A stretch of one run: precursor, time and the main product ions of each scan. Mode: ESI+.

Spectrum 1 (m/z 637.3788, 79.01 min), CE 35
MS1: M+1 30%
# intense, over 33%
313.3140 / 457.4336
# moderate, 8 to 33%
439.2045 / 475.2674 / 619.5274
# faint, up to 8%
239.1321 / 604.4941 / 618.4058

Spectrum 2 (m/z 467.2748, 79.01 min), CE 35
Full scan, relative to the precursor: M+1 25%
# intense, over 33%
403.3483 / 404.3571 / 435.3151 / 436.3095
# moderate, 8 to 33%
386.3049
# faint, up to 8%
338.2652 / 387.3768 / 417.3487 / 418.3327 / 450.3122

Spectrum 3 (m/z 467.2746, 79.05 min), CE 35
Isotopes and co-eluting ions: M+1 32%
# intense, over 33%
403.3194 / 435.3120
# moderate, 8 to 33%
386.3564
# faint, up to 8%
338.3943 / 417.3819

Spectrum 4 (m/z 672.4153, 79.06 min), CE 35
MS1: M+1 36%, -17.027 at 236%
# intense, over 33%
542.0847 / 597.5282 / 653.5101 / 654.4634
# moderate, 8 to 33%
329.3839 / 378.4554 / 379.4559 / 411.2604 / 468.2911 / 517.8570 / 598.4671 / 618.2475 / 624.3458 / 628.5048 / 630.8372 / 636.7377 / 640.6010 / 641.3664 / 646.7205 / 648.8372 / 655.3697 / 663.1666

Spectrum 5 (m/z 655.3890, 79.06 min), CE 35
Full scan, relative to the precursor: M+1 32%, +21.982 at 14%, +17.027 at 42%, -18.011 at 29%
# intense, over 33%
637.4532 / 638.5958
# moderate, 8 to 33%
268.2218 / 317.1149 / 414.4875 / 416.8638 / 471.9771 / 489.6927 / 498.6556 / 507.1321 / 521.5333 / 535.5067 / 548.5001 / 565.5837 / 582.6472 / 598.3794 / 608.5784 / 619.7839 / 621.5190 / 624.6702 / 626.1854 / 639.6171

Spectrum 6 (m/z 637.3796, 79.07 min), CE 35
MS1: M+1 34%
# intense, over 33%
313.3018 / 457.3890
# moderate, 8 to 33%
439.3805 / 475.3409 / 618.4966 / 619.3469
# faint, up to 8%
355.2556 / 385.3615 / 427.0931 / 438.7492 / 604.4476

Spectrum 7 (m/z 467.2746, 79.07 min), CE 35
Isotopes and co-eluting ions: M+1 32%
# intense, over 33%
403.3481 / 435.3608
# moderate, 8 to 33%
386.2198 / 404.3708 / 436.3456
# faint, up to 8%
338.3411 / 417.3924 / 418.2921 / 450.2858

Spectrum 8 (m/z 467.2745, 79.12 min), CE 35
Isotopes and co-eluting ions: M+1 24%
# intense, over 33%
403.3311 / 435.3028
# moderate, 8 to 33%
386.4408
# faint, up to 8%
338.3139 / 417.3455 / 449.2938

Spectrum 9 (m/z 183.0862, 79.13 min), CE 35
# intense, over 33%
146.9759 / 164.9637
# moderate, 8 to 33%
128.9586
# faint, up to 8%
68.9457 / 141.9040

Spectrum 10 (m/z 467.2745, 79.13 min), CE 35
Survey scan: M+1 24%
# intense, over 33%
403.3557 / 435.3593
# moderate, 8 to 33%
386.3546 / 404.3800 / 436.3584
# faint, up to 8%
338.2928 / 417.3667 / 418.3160 / 450.3910

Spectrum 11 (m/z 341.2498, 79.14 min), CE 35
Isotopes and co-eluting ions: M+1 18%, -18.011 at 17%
# intense, over 33%
323.2404
# faint, up to 8%
121.0675 / 305.3196

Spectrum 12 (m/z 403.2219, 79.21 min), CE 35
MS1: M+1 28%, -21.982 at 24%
# intense, over 33%
375.3535 / 385.2567 / 386.2874
# moderate, 8 to 33%
251.1613 / 274.1681 / 340.3564 / 347.2830 / 357.2651 / 358.2147 / 368.2133
# faint, up to 8%
130.0075 / 233.1425 / 262.1704 / 279.1755 / 291.1335 / 367.3899

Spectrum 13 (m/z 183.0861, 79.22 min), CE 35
# intense, over 33%
146.9473 / 164.9765
# moderate, 8 to 33%
129.0264
# faint, up to 8%
68.9557 / 142.0154

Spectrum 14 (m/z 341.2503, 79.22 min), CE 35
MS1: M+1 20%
# intense, over 33%
323.2573
# faint, up to 8%
121.0234 / 135.1398 / 247.2636

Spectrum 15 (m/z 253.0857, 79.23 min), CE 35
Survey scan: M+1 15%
# intense, over 33%
151.0155 / 235.2008 / 237.9846
# moderate, 8 to 33%
129.0058 / 167.1301 / 175.1037 / 179.1853 / 197.1668 / 211.1826 / 217.1352 / 225.1705
# faint, up to 8%
97.1032 / 103.1382 / 130.0701 / 177.2054 / 183.1582 / 195.0173 / 206.2414 / 207.1419 / 212.0090 / 220.9914 / 234.1460

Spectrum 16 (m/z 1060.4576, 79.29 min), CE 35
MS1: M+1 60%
# intense, over 33%
1041.6621 / 1042.5443
# moderate, 8 to 33%
343.1658 / 406.3384 / 601.4171 / 619.2910 / 637.1893 / 748.3954 / 766.3218 / 895.5819 / 912.5497 / 913.5294 / 931.3989 / 998.6565 / 1024.6421
# faint, up to 8%
314.3117 / 403.2933 / 475.1384 / 493.0023 / 544.3656 / 877.6108 / 1023.7075

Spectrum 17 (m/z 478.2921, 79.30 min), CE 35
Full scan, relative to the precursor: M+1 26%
# intense, over 33%
337.3598 / 460.2343
# faint, up to 8%
263.2686 / 413.3480 / 417.3442

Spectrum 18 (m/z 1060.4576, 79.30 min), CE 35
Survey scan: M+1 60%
# intense, over 33%
1042.5326
# moderate, 8 to 33%
601.3677 / 619.3539 / 637.3375 / 748.3707 / 766.3401 / 895.4592 / 913.3666 / 931.3503 / 1024.5220 / 1043.5803
# faint, up to 8%
343.3209 / 379.1746 / 406.3715 / 475.2983 / 877.5284 / 998.6213

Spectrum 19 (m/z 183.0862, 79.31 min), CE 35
# intense, over 33%
146.9936 / 164.9919
# moderate, 8 to 33%
129.0208
# faint, up to 8%
69.0279 / 110.9783 / 141.8686

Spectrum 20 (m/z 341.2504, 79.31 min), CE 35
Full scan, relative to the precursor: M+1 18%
# intense, over 33%
323.2690
# faint, up to 8%
121.0096 / 135.0785 / 247.2318

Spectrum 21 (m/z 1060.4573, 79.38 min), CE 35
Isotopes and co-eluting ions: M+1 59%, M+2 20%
# intense, over 33%
1041.7175 / 1042.5747
# moderate, 8 to 33%
406.3480 / 601.3534 / 619.3956 / 637.2906 / 747.9695 / 748.6090 / 765.8564 / 766.5361 / 895.4681 / 912.9606 / 913.6997 / 931.3613 / 998.7003 / 1024.6560
# faint, up to 8%
314.2065 / 343.1942 / 475.3783 / 544.3964 / 980.4480 / 1023.5646

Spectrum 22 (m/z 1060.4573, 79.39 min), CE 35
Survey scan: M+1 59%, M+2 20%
# intense, over 33%
1042.5227
# moderate, 8 to 33%
406.2245 / 601.3359 / 619.3704 / 637.3998 / 748.3907 / 766.3750 / 895.5189 / 913.4695 / 931.3354 / 1024.4767 / 1043.5369
# faint, up to 8%
314.2184 / 343.1678 / 475.2501 / 493.1859 / 655.4877 / 767.3564 / 877.5693 / 980.6333 / 998.5361

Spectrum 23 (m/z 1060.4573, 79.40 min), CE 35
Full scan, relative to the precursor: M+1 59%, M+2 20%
# intense, over 33%
1043.5109
# moderate, 8 to 33%
620.3495 / 749.4718 / 767.3700 / 896.4459 / 914.5660 / 1025.5344
# faint, up to 8%
343.1597 / 406.3057 / 407.3062 / 601.3907 / 602.4459 / 619.4418 / 638.4097 / 748.4774 / 766.3408 / 878.5011 / 913.6608 / 931.9525 / 932.5831 / 999.5160 / 1044.6675

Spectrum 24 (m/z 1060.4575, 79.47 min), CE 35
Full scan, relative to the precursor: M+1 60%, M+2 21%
# intense, over 33%
1041.6755 / 1042.5638
# moderate, 8 to 33%
601.3536 / 619.2663 / 637.2721 / 748.2924 / 766.4093 / 877.5295 / 895.4944 / 913.5688 / 931.3649 / 1024.5632
# faint, up to 8%
343.2823 / 406.3419 / 475.3970 / 493.4288 / 765.6310 / 802.5308 / 894.6735 / 912.6686 / 980.6399 / 1023.7535

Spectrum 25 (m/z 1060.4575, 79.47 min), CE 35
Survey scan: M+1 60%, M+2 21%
# intense, over 33%
1042.5249
# moderate, 8 to 33%
406.3889 / 601.2902 / 619.3837 / 637.2322 / 748.3452 / 766.3040 / 895.5045 / 913.5237 / 931.4098 / 1024.5713
# faint, up to 8%
343.2240 / 403.3918 / 472.2050 / 475.2665 / 493.3481 / 655.3805 / 877.4954 / 998.6487 / 1043.6884

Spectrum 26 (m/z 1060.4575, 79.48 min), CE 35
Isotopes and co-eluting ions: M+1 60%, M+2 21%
# intense, over 33%
1043.4915
# moderate, 8 to 33%
619.3927 / 620.3837 / 749.4821 / 766.2488 / 767.3907 / 896.4207 / 914.5806 / 932.3677 / 1025.4788
# faint, up to 8%
343.2943 / 406.3160 / 475.3532 / 601.3459 / 602.4426 / 637.2233 / 638.2755 / 748.3671 / 878.7122 / 999.5845 / 1044.5503

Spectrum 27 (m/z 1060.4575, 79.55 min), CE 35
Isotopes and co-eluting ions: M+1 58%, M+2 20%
# intense, over 33%
1043.4758
# moderate, 8 to 33%
620.3839 / 749.4632 / 766.3292 / 767.3413 / 896.6091 / 914.5333 / 1025.5637 / 1044.5577
# faint, up to 8%
343.2312 / 406.2263 / 407.3724 / 601.4116 / 602.3956 / 619.3467 / 638.2303 / 748.3958 / 878.5011 / 913.6836 / 931.9061 / 932.5222 / 999.5817

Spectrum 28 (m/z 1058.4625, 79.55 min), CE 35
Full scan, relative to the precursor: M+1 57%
# intense, over 33%
1040.6145
# moderate, 8 to 33%
617.3344 / 619.4543 / 746.5272 / 748.4324 / 764.4480 / 766.4208 / 893.4895 / 911.5875 / 929.5575 / 1022.4780 / 1039.8098
# faint, up to 8%
343.2222 / 404.3583 / 406.3555 / 599.4138 / 601.3488 / 635.3344 / 653.4185 / 875.5751 / 910.5704 / 996.7628

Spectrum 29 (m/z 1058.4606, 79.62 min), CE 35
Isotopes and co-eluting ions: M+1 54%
# intense, over 33%
1040.4197
# moderate, 8 to 33%
617.2667 / 746.5166 / 748.2167 / 764.3955 / 766.3384 / 893.4619 / 911.5176 / 929.4958 / 996.6115 / 1022.5603
# faint, up to 8%
343.1395 / 344.3954 / 403.4451 / 404.3708 / 599.4733 / 601.5547 / 619.3643 / 637.1555 / 875.6562 / 910.8732 / 928.7572

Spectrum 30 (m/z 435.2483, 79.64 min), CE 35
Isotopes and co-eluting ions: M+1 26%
# intense, over 33%
403.3006
# moderate, 8 to 33%
306.2496 / 386.3064 / 417.3012
# faint, up to 8%
156.0373 / 239.1409 / 267.1639 / 358.2349 / 399.2811 / 400.3008 / 418.4069

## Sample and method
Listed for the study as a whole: Petroselinum crispum, blank sample
Acquired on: LTQ-FT (Thermo Fisher Scientific)
Sample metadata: treatment: cultivation shelf grown, 34S labeled; cultivar: Paramount; organism: Petroselinum crispum; tissue: root
Data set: LC-MS analysis of parsley
